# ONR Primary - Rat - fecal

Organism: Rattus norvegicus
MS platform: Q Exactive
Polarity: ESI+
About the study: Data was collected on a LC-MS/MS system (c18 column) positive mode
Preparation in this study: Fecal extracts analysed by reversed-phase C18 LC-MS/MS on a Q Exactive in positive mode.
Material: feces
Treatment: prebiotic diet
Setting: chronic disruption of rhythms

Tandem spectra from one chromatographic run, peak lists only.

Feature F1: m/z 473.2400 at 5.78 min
80.9481 999
413.2380 58
431.2489 72
437.2651 120
449.2583 144
450.2612 83
473.2423 46

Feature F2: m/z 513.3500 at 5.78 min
51.9419 42
268.0242 44
325.9642 53
361.2325 74
431.2464 64
449.2575 189
458.2164 57
513.3571 999

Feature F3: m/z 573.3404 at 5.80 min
146.0578 163
148.0734 266
202.0841 999
281.1637 50
315.1674 492
327.1674 313
437.2648 106

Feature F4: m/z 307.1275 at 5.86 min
83.0014 46
90.9768 106
97.0896 53
159.0392 672
175.8885 54
216.0345 57
307.1277 999

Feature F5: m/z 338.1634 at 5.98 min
159.0336 44
185.0122 346
203.0227 999
221.0338 298
315.1475 485
333.1601 230

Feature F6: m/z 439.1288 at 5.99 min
191.0293 117
303.1539 999
304.1573 101

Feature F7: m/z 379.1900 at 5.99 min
185.0122 378
203.0227 999
221.0333 400
297.1388 79
315.1472 878
316.1520 46
333.1586 553

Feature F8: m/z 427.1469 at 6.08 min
149.0962 445
248.8308 70
359.1598 999
420.8862 70

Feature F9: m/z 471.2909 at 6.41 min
171.1156 62
225.7521 50
399.3183 51
471.2911 999

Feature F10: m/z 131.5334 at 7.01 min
87.0042 397
88.0044 999
89.0019 233
90.9768 47
97.0097 576
98.0073 105
113.9637 113
115.9641 200
116.9721 58
117.9594 60

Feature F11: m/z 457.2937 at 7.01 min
64.9776 58
77.9325 67
91.9127 67
115.0367 999
229.2029 61
241.9474 67
345.7966 70
389.4120 69

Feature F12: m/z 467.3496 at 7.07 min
55.9297 356
64.9780 428
91.9117 715
139.1134 401
193.9151 442
262.9249 598
316.7968 514
336.2705 454
367.2595 999
386.0575 473

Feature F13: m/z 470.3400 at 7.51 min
52.9622 43
69.0554 56
202.1768 53
321.2753 223
369.2784 117
370.2790 67
470.3358 999

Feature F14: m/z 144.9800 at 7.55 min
62.9295 183
103.9557 102
121.9663 999
144.9823 57

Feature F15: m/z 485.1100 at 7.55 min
131.1336 34
187.0361 128
228.8642 34
321.2769 56
485.1129 999

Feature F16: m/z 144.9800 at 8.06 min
62.9295 188
103.9557 123
121.9662 999
144.9823 49

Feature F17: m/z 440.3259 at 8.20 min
90.9767 101
91.9123 32
158.0343 160
305.2812 48
416.7461 28
433.4282 26
440.3268 999

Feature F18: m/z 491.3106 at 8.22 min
82.9452 61
90.9769 109
128.0403 56
131.0597 49
141.0738 59
181.7905 56
341.2433 276
491.3129 999

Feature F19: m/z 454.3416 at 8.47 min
157.1442 14
172.0494 166
173.0533 15
213.0890 30
305.2810 108
454.3418 999

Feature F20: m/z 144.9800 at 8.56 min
62.9295 195
103.9556 116
121.9662 999
144.9823 56

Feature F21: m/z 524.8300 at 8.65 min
60.9449 60
184.8890 999
222.8946 84
232.0658 77
252.8749 552
320.8651 375
439.2747 80

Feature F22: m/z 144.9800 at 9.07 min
62.9295 165
103.9556 106
121.9662 999
144.9823 49

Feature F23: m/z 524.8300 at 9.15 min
88.8798 63
115.0403 57
184.8890 999
252.8765 680
320.8649 253
341.8140 61
442.4324 62
456.8730 65

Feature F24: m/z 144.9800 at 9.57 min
62.9295 196
103.9556 114
121.9662 999
144.9821 55

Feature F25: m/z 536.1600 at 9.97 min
73.0471 115
91.0574 251
149.0450 181
167.0555 403
195.9706 125
239.0957 93
263.9582 99
281.0509 135
283.0304 43
299.0614 999
300.0628 131
344.9764 94
359.0285 77
415.0360 91

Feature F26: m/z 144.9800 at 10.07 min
62.9295 191
103.9556 116
121.9663 999
144.9823 56

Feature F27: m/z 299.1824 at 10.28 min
125.8579 61
162.9990 116
168.2039 61
299.1819 999

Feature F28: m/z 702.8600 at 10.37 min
90.9766 584
96.0936 44
106.0440 44
158.9644 719
226.9519 999
362.9256 56
441.1180 46
455.0562 57
460.0289 48
619.7341 55

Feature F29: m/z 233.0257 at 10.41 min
73.0544 43
86.0355 53
87.9772 614
104.0083 999
105.0034 110
147.0144 350

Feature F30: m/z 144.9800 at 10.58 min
62.9295 184
103.9557 117
121.9663 999
144.9824 59

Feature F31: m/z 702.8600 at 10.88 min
63.9778 42
90.9766 654
158.9643 830
226.9518 999
362.9262 61
454.7861 52
465.3869 63
561.4377 48

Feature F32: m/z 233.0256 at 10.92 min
87.9771 568
104.0085 999
105.0034 87
115.9331 64
139.8188 65
147.0139 269

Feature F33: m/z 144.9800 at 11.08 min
62.9295 180
103.9556 117
121.9662 999
144.9823 58

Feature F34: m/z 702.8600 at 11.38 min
90.9768 717
158.9644 889
226.9521 999
294.9391 58
362.9261 54
603.9212 53

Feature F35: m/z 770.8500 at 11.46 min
54.0769 49
72.0703 60
90.9766 643
97.1250 58
109.9074 54
158.9646 595
161.2031 66
205.0951 62
226.9516 999
244.1188 61
362.9258 104
599.2688 78

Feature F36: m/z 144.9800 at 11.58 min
62.9295 166
103.9556 120
121.9662 999
144.9823 54

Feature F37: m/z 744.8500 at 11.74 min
64.9778 660
158.9638 46
200.9524 999
226.9531 41
336.9287 249

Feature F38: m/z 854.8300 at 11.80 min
64.9779 390
90.9768 59
91.9106 44
158.9644 60
174.9532 999
200.9528 488
226.9519 139
242.9404 158
310.9275 386
378.9160 269
446.9002 46
456.4993 50

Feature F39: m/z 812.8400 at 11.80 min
64.9779 501
90.9768 109
158.9642 82
200.9524 999
226.9518 59
336.9269 250
404.9140 62

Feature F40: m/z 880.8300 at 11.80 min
64.9778 454
90.9770 135
158.9642 128
200.9523 999
226.9510 144
336.9260 219
404.9156 53
